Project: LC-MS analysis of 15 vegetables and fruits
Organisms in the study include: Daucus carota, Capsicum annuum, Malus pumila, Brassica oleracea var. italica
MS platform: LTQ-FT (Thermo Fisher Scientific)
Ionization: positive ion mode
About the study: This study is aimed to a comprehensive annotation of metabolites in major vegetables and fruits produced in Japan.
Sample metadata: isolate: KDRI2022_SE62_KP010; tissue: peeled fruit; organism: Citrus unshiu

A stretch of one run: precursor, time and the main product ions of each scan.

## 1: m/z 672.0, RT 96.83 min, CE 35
| m/z | rel. int. |
|---|---|
| 265.2 | 20 |
| 335.6 | 5 |
| 385.3 | 6 |
| 417.5 | 10 |
| 418.8 | 5 |
| 423.4 | 7 |
| 433.4 | 6 |
| 480.8 | 5 |
| 503.4 | 11 |
| 522.4 | 5 |
| 539.3 | 11 |
| 541.3 | 6 |
| 579.4 | 6 |
| 583.2 | 7 |
| 597.3 | 7 |
| 612.4 | 10 |
| 614.2 | 6 |
| 635.3 | 12 |
| 639.1 | 14 |
| 653.0 | 7 |
| 653.6 | 100 |
| 654.5 | 11 |

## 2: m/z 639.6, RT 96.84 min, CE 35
| m/z | rel. int. |
|---|---|
| 288.4 | 11 |
| 333.5 | 22 |
| 369.3 | 14 |
| 370.4 | 25 |
| 371.4 | 31 |
| 372.4 | 18 |
| 387.2 | 23 |
| 388.2 | 23 |
| 389.3 | 85 |
| 390.4 | 57 |
| 405.0 | 14 |
| 407.0 | 66 |
| 408.0 | 18 |
| 581.1 | 13 |
| 584.6 | 10 |
| 594.5 | 13 |
| 605.2 | 11 |
| 611.6 | 19 |
| 612.6 | 32 |
| 621.6 | 88 |
| 622.5 | 100 |
| 623.5 | 10 |

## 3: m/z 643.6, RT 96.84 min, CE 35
| m/z | rel. int. |
|---|---|
| 233.2 | 4 |
| 235.2 | 5 |
| 259.4 | 5 |
| 312.2 | 4 |
| 335.5 | 11 |
| 336.5 | 5 |
| 353.3 | 8 |
| 363.4 | 4 |
| 365.1 | 7 |
| 371.1 | 15 |
| 407.4 | 3 |
| 415.3 | 6 |
| 457.5 | 7 |
| 459.4 | 100 |
| 539.2 | 6 |
| 558.5 | 6 |
| 584.3 | 4 |
| 586.6 | 4 |
| 609.1 | 19 |
| 612.7 | 3 |
| 626.3 | 24 |
| 627.4 | 39 |

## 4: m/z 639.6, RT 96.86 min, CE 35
| m/z | rel. int. |
|---|---|
| 219.1 | 10 |
| 305.2 | 5 |
| 311.3 | 5 |
| 329.5 | 6 |
| 332.1 | 5 |
| 341.2 | 6 |
| 354.9 | 4 |
| 359.2 | 6 |
| 369.4 | 9 |
| 371.3 | 13 |
| 373.3 | 6 |
| 387.2 | 30 |
| 389.3 | 81 |
| 406.9 | 53 |
| 535.6 | 5 |
| 565.4 | 12 |
| 579.6 | 4 |
| 603.6 | 5 |
| 607.6 | 10 |
| 611.4 | 19 |
| 621.5 | 100 |
| 622.6 | 9 |

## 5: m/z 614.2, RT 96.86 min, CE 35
| m/z | rel. int. |
|---|---|
| 291.3 | 7 |
| 306.3 | 7 |
| 307.2 | 11 |
| 333.5 | 7 |
| 351.0 | 8 |
| 393.4 | 7 |
| 415.3 | 20 |
| 449.6 | 7 |
| 525.2 | 13 |
| 543.5 | 8 |
| 551.1 | 9 |
| 553.6 | 15 |
| 554.4 | 14 |
| 564.5 | 7 |
| 570.0 | 9 |
| 572.2 | 67 |
| 573.2 | 11 |
| 578.5 | 10 |
| 579.2 | 11 |
| 595.3 | 16 |
| 596.1 | 44 |
| 597.3 | 100 |

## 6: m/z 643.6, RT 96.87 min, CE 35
| m/z | rel. int. |
|---|---|
| 265.0 | 5 |
| 283.3 | 6 |
| 286.7 | 6 |
| 335.4 | 6 |
| 336.4 | 14 |
| 337.5 | 6 |
| 353.1 | 8 |
| 371.4 | 7 |
| 392.2 | 5 |
| 393.5 | 7 |
| 415.3 | 6 |
| 419.4 | 5 |
| 440.4 | 6 |
| 459.2 | 100 |
| 513.1 | 4 |
| 544.9 | 4 |
| 583.4 | 7 |
| 585.5 | 6 |
| 608.6 | 10 |
| 609.3 | 8 |
| 626.4 | 36 |
| 627.2 | 33 |

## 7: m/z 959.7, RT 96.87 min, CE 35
| m/z | rel. int. |
|---|---|
| 517.8 | 16 |
| 571.6 | 18 |
| 589.4 | 18 |
| 605.3 | 19 |
| 611.6 | 41 |
| 659.2 | 17 |
| 709.7 | 19 |
| 717.5 | 45 |
| 829.1 | 32 |
| 843.7 | 28 |
| 855.5 | 15 |
| 886.2 | 25 |
| 898.8 | 30 |
| 901.8 | 15 |
| 912.1 | 17 |
| 914.1 | 21 |
| 915.8 | 35 |
| 917.4 | 29 |
| 927.2 | 18 |
| 929.7 | 19 |
| 941.3 | 100 |
| 942.1 | 32 |

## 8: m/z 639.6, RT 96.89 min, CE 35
| m/z | rel. int. |
|---|---|
| 186.8 | 6 |
| 201.1 | 5 |
| 205.0 | 5 |
| 291.2 | 6 |
| 305.2 | 5 |
| 311.4 | 6 |
| 317.1 | 5 |
| 369.2 | 13 |
| 371.2 | 24 |
| 373.2 | 5 |
| 381.5 | 5 |
| 387.2 | 37 |
| 389.2 | 100 |
| 407.0 | 52 |
| 435.1 | 9 |
| 521.0 | 5 |
| 565.4 | 14 |
| 579.4 | 7 |
| 607.6 | 6 |
| 611.6 | 35 |
| 621.4 | 96 |
| 622.7 | 5 |

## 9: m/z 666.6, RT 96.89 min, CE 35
| m/z | rel. int. |
|---|---|
| 289.2 | 8 |
| 323.1 | 7 |
| 341.4 | 8 |
| 345.4 | 8 |
| 387.0 | 11 |
| 389.5 | 15 |
| 391.3 | 9 |
| 400.5 | 9 |
| 415.5 | 12 |
| 417.1 | 8 |
| 439.3 | 13 |
| 469.5 | 9 |
| 477.2 | 9 |
| 513.0 | 8 |
| 532.5 | 9 |
| 553.5 | 8 |
| 567.6 | 10 |
| 569.9 | 10 |
| 579.2 | 14 |
| 582.4 | 8 |
| 635.3 | 14 |
| 649.5 | 100 |

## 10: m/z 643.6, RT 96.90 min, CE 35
| m/z | rel. int. |
|---|---|
| 209.1 | 12 |
| 248.7 | 10 |
| 286.9 | 13 |
| 335.4 | 100 |
| 336.5 | 14 |
| 337.5 | 13 |
| 353.1 | 14 |
| 356.3 | 11 |
| 377.3 | 19 |
| 380.6 | 15 |
| 409.4 | 15 |
| 462.9 | 15 |
| 511.4 | 14 |
| 579.4 | 16 |
| 581.5 | 17 |
| 585.4 | 12 |
| 594.5 | 15 |
| 597.0 | 13 |
| 611.5 | 10 |
| 625.4 | 32 |
| 626.5 | 24 |
| 643.6 | 18 |

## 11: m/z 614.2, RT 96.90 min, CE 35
| m/z | rel. int. |
|---|---|
| 292.3 | 26 |
| 307.3 | 17 |
| 315.0 | 14 |
| 323.3 | 15 |
| 353.2 | 17 |
| 363.6 | 15 |
| 395.2 | 16 |
| 396.2 | 15 |
| 415.2 | 21 |
| 442.1 | 17 |
| 465.5 | 15 |
| 517.4 | 14 |
| 523.8 | 19 |
| 533.2 | 18 |
| 555.4 | 30 |
| 567.6 | 26 |
| 572.3 | 59 |
| 586.0 | 22 |
| 595.5 | 47 |
| 596.3 | 34 |
| 597.0 | 100 |
| 597.6 | 76 |

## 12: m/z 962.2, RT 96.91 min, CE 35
| m/z | rel. int. |
|---|---|
| 348.5 | 27 |
| 405.2 | 17 |
| 429.3 | 21 |
| 453.1 | 16 |
| 463.1 | 24 |
| 589.4 | 42 |
| 617.5 | 21 |
| 683.5 | 17 |
| 699.6 | 37 |
| 713.4 | 16 |
| 726.5 | 32 |
| 801.7 | 19 |
| 803.5 | 23 |
| 844.5 | 18 |
| 869.4 | 18 |
| 874.6 | 37 |
| 875.8 | 17 |
| 901.7 | 100 |
| 926.4 | 17 |
| 931.7 | 57 |
| 943.6 | 40 |
| 946.0 | 46 |

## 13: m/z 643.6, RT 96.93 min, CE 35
| m/z | rel. int. |
|---|---|
| 191.1 | 8 |
| 219.0 | 9 |
| 281.2 | 8 |
| 309.5 | 7 |
| 325.3 | 8 |
| 335.5 | 100 |
| 336.4 | 23 |
| 355.4 | 10 |
| 365.4 | 7 |
| 371.4 | 15 |
| 471.0 | 7 |
| 473.5 | 9 |
| 513.2 | 14 |
| 542.2 | 10 |
| 576.2 | 8 |
| 579.7 | 7 |
| 583.4 | 17 |
| 585.7 | 16 |
| 611.3 | 7 |
| 624.7 | 7 |
| 625.5 | 69 |
| 643.5 | 21 |

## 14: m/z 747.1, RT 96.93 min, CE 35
| m/z | rel. int. |
|---|---|
| 295.4 | 17 |
| 347.1 | 19 |
| 401.1 | 17 |
| 407.3 | 14 |
| 429.3 | 26 |
| 467.4 | 20 |
| 491.4 | 19 |
| 563.7 | 18 |
| 571.3 | 13 |
| 614.7 | 14 |
| 615.9 | 19 |
| 617.5 | 14 |
| 631.4 | 17 |
| 639.5 | 24 |
| 641.4 | 19 |
| 652.0 | 16 |
| 685.8 | 34 |
| 689.5 | 54 |
| 711.4 | 35 |
| 713.5 | 24 |
| 728.3 | 100 |
| 729.4 | 87 |

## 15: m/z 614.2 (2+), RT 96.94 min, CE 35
| m/z | rel. int. |
|---|---|
| 215.1 | 10 |
| 224.9 | 12 |
| 307.7 | 15 |
| 309.0 | 10 |
| 317.2 | 20 |
| 415.3 | 26 |
| 425.1 | 10 |
| 460.1 | 9 |
| 478.4 | 12 |
| 509.7 | 27 |
| 511.4 | 10 |
| 546.5 | 15 |
| 564.4 | 19 |
| 565.3 | 12 |
| 568.8 | 11 |
| 570.2 | 11 |
| 572.4 | 55 |
| 577.3 | 17 |
| 578.4 | 15 |
| 595.3 | 46 |
| 596.3 | 70 |
| 597.3 | 100 |

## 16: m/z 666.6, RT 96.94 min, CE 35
| m/z | rel. int. |
|---|---|
| 301.4 | 14 |
| 329.1 | 9 |
| 362.2 | 10 |
| 415.4 | 14 |
| 440.6 | 9 |
| 443.4 | 10 |
| 483.3 | 11 |
| 533.5 | 11 |
| 580.5 | 20 |
| 594.4 | 14 |
| 597.0 | 8 |
| 605.8 | 16 |
| 608.7 | 14 |
| 619.5 | 18 |
| 621.2 | 10 |
| 623.0 | 20 |
| 625.4 | 14 |
| 633.0 | 41 |
| 634.1 | 23 |
| 634.7 | 12 |
| 650.4 | 100 |
| 651.2 | 13 |

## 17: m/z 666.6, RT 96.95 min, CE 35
| m/z | rel. int. |
|---|---|
| 311.4 | 26 |
| 312.9 | 28 |
| 431.4 | 31 |
| 448.3 | 32 |
| 494.7 | 53 |
| 549.4 | 32 |
| 569.5 | 56 |
| 575.3 | 29 |
| 592.3 | 82 |
| 606.5 | 44 |
| 608.2 | 37 |
| 609.8 | 28 |
| 610.4 | 55 |
| 615.5 | 35 |
| 620.4 | 62 |
| 621.5 | 27 |
| 630.9 | 81 |
| 631.6 | 43 |
| 635.5 | 28 |
| 636.1 | 28 |
| 648.3 | 100 |
| 649.2 | 33 |

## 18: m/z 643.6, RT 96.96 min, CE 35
| m/z | rel. int. |
|---|---|
| 253.2 | 8 |
| 293.4 | 10 |
| 323.7 | 8 |
| 335.4 | 100 |
| 336.3 | 44 |
| 357.2 | 9 |
| 381.1 | 8 |
| 395.2 | 9 |
| 445.1 | 8 |
| 453.4 | 10 |
| 455.3 | 10 |
| 485.4 | 12 |
| 513.1 | 8 |
| 555.5 | 22 |
| 583.5 | 9 |
| 585.2 | 18 |
| 594.4 | 16 |
| 596.9 | 10 |
| 607.3 | 11 |
| 611.5 | 21 |
| 625.3 | 69 |
| 643.7 | 28 |

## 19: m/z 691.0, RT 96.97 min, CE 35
| m/z | rel. int. |
|---|---|
| 327.2 | 11 |
| 365.4 | 11 |
| 445.3 | 9 |
| 515.5 | 10 |
| 570.4 | 9 |
| 581.3 | 19 |
| 587.1 | 10 |
| 588.6 | 16 |
| 610.9 | 10 |
| 617.1 | 10 |
| 630.5 | 20 |
| 631.6 | 18 |
| 633.5 | 9 |
| 636.4 | 10 |
| 641.3 | 14 |
| 644.8 | 13 |
| 649.3 | 16 |
| 654.8 | 53 |
| 656.4 | 13 |
| 659.1 | 11 |
| 672.6 | 100 |
| 673.6 | 68 |

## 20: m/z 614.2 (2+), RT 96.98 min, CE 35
| m/z | rel. int. |
|---|---|
| 279.3 | 10 |
| 305.6 | 12 |
| 309.3 | 9 |
| 333.4 | 9 |
| 415.2 | 10 |
| 427.3 | 8 |
| 454.0 | 8 |
| 469.4 | 8 |
| 511.4 | 8 |
| 525.5 | 9 |
| 541.5 | 8 |
| 555.6 | 27 |
| 565.1 | 9 |
| 568.1 | 11 |
| 572.4 | 100 |
| 573.4 | 13 |
| 574.7 | 12 |
| 578.4 | 30 |
| 595.6 | 33 |
| 596.5 | 50 |
| 597.3 | 95 |
| 605.4 | 12 |

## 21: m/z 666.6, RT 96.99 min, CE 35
| m/z | rel. int. |
|---|---|
| 195.2 | 10 |
| 256.0 | 15 |
| 311.2 | 22 |
| 349.2 | 10 |
| 352.3 | 9 |
| 355.1 | 8 |
| 371.3 | 8 |
| 453.5 | 8 |
| 465.4 | 17 |
| 552.4 | 12 |
| 567.3 | 8 |
| 604.5 | 11 |
| 606.6 | 11 |
| 608.6 | 15 |
| 610.4 | 9 |
| 613.3 | 11 |
| 615.2 | 9 |
| 630.6 | 11 |
| 648.3 | 100 |
| 649.4 | 17 |
| 650.0 | 9 |
| 657.7 | 10 |

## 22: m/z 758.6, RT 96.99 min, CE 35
| m/z | rel. int. |
|---|---|
| 265.1 | 25 |
| 268.5 | 23 |
| 281.1 | 29 |
| 378.2 | 22 |
| 379.3 | 41 |
| 385.4 | 34 |
| 394.5 | 40 |
| 429.7 | 66 |
| 435.3 | 24 |
| 449.4 | 25 |
| 455.9 | 31 |
| 539.5 | 36 |
| 566.0 | 21 |
| 600.5 | 25 |
| 656.0 | 25 |
| 677.4 | 24 |
| 694.9 | 43 |
| 700.1 | 33 |
| 709.1 | 36 |
| 712.6 | 36 |
| 739.5 | 64 |
| 740.3 | 100 |

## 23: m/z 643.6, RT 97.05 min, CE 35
| m/z | rel. int. |
|---|---|
| 239.4 | 2 |
| 243.7 | 2 |
| 265.1 | 3 |
| 311.2 | 3 |
| 335.4 | 3 |
| 336.4 | 3 |
| 347.3 | 2 |
| 349.6 | 4 |
| 353.2 | 6 |
| 371.2 | 6 |
| 396.5 | 2 |
| 415.2 | 6 |
| 459.2 | 100 |
| 497.1 | 3 |
| 504.7 | 2 |
| 519.6 | 2 |
| 556.4 | 2 |
| 577.1 | 3 |
| 609.2 | 5 |
| 626.3 | 22 |
| 627.2 | 27 |

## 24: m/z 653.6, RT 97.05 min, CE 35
| m/z | rel. int. |
|---|---|
| 265.3 | 4 |
| 277.3 | 4 |
| 323.4 | 5 |
| 325.3 | 4 |
| 327.2 | 4 |
| 369.4 | 8 |
| 383.3 | 16 |
| 386.9 | 5 |
| 389.2 | 6 |
| 401.3 | 4 |
| 403.4 | 10 |
| 407.0 | 5 |
| 439.3 | 5 |
| 443.5 | 4 |
| 565.4 | 4 |
| 579.2 | 4 |
| 586.4 | 4 |
| 593.3 | 4 |
| 599.8 | 4 |
| 617.7 | 6 |
| 635.6 | 100 |
| 636.4 | 4 |

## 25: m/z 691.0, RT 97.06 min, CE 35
| m/z | rel. int. |
|---|---|
| 209.2 | 15 |
| 347.5 | 16 |
| 385.4 | 20 |
| 426.8 | 29 |
| 439.5 | 19 |
| 461.5 | 24 |
| 542.9 | 26 |
| 575.6 | 19 |
| 576.8 | 16 |
| 583.1 | 17 |
| 617.6 | 27 |
| 628.9 | 23 |
| 630.0 | 27 |
| 630.7 | 36 |
| 636.7 | 14 |
| 644.6 | 17 |
| 647.7 | 28 |
| 654.2 | 17 |
| 672.3 | 100 |
| 672.9 | 63 |
| 673.8 | 31 |
| 679.8 | 16 |

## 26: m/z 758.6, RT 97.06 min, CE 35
| m/z | rel. int. |
|---|---|
| 281.0 | 69 |
| 322.6 | 33 |
| 329.3 | 53 |
| 425.2 | 33 |
| 459.1 | 35 |
| 467.6 | 45 |
| 475.7 | 34 |
| 503.5 | 45 |
| 512.2 | 38 |
| 526.0 | 33 |
| 605.8 | 37 |
| 610.5 | 33 |
| 657.5 | 44 |
| 694.5 | 39 |
| 699.7 | 89 |
| 709.2 | 65 |
| 711.9 | 70 |
| 714.2 | 50 |
| 723.6 | 100 |
| 737.0 | 45 |
| 739.7 | 80 |
| 740.5 | 82 |

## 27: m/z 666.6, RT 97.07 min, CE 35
| m/z | rel. int. |
|---|---|
| 283.0 | 12 |
| 341.1 | 10 |
| 364.8 | 8 |
| 406.9 | 9 |
| 416.4 | 16 |
| 423.7 | 11 |
| 478.7 | 9 |
| 510.9 | 11 |
| 536.4 | 12 |
| 537.8 | 11 |
| 554.5 | 12 |
| 578.5 | 11 |
| 593.2 | 19 |
| 594.5 | 11 |
| 615.2 | 28 |
| 619.4 | 34 |
| 622.2 | 8 |
| 632.6 | 17 |
| 633.6 | 12 |
| 649.2 | 12 |
| 650.4 | 100 |
| 651.6 | 15 |

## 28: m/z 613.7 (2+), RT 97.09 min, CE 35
| m/z | rel. int. |
|---|---|
| 253.3 | 10 |
| 301.1 | 6 |
| 307.5 | 8 |
| 309.1 | 7 |
| 367.4 | 6 |
| 393.5 | 7 |
| 415.2 | 23 |
| 493.2 | 8 |
| 530.1 | 7 |
| 554.4 | 8 |
| 563.2 | 9 |
| 565.3 | 8 |
| 567.6 | 8 |
| 569.5 | 7 |
| 570.4 | 9 |
| 572.2 | 54 |
| 573.1 | 11 |
| 578.4 | 9 |
| 582.5 | 7 |
| 595.4 | 13 |
| 596.4 | 33 |
| 597.3 | 100 |

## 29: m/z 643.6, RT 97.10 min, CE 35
| m/z | rel. int. |
|---|---|
| 221.0 | 4 |
| 265.1 | 4 |
| 309.2 | 5 |
| 335.4 | 7 |
| 336.4 | 8 |
| 353.1 | 5 |
| 371.1 | 3 |
| 386.2 | 3 |
| 415.3 | 4 |
| 459.3 | 100 |
| 473.0 | 4 |
| 514.3 | 4 |
| 540.4 | 3 |
| 577.2 | 5 |
| 579.3 | 3 |
| 595.4 | 4 |
| 602.1 | 3 |
| 608.5 | 3 |
| 609.2 | 5 |
| 626.0 | 7 |
| 626.8 | 14 |
| 627.5 | 20 |

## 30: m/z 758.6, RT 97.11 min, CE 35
| m/z | rel. int. |
|---|---|
| 221.1 | 31 |
| 313.0 | 30 |
| 389.7 | 30 |
| 407.2 | 28 |
| 435.4 | 32 |
| 451.3 | 32 |
| 493.4 | 43 |
| 501.1 | 56 |
| 502.7 | 41 |
| 503.5 | 48 |
| 507.6 | 33 |
| 596.4 | 34 |
| 599.6 | 48 |
| 681.5 | 94 |
| 684.2 | 87 |
| 697.6 | 94 |
| 698.7 | 51 |
| 712.4 | 84 |
| 713.6 | 29 |
| 723.1 | 41 |
| 739.8 | 100 |
| 740.9 | 51 |
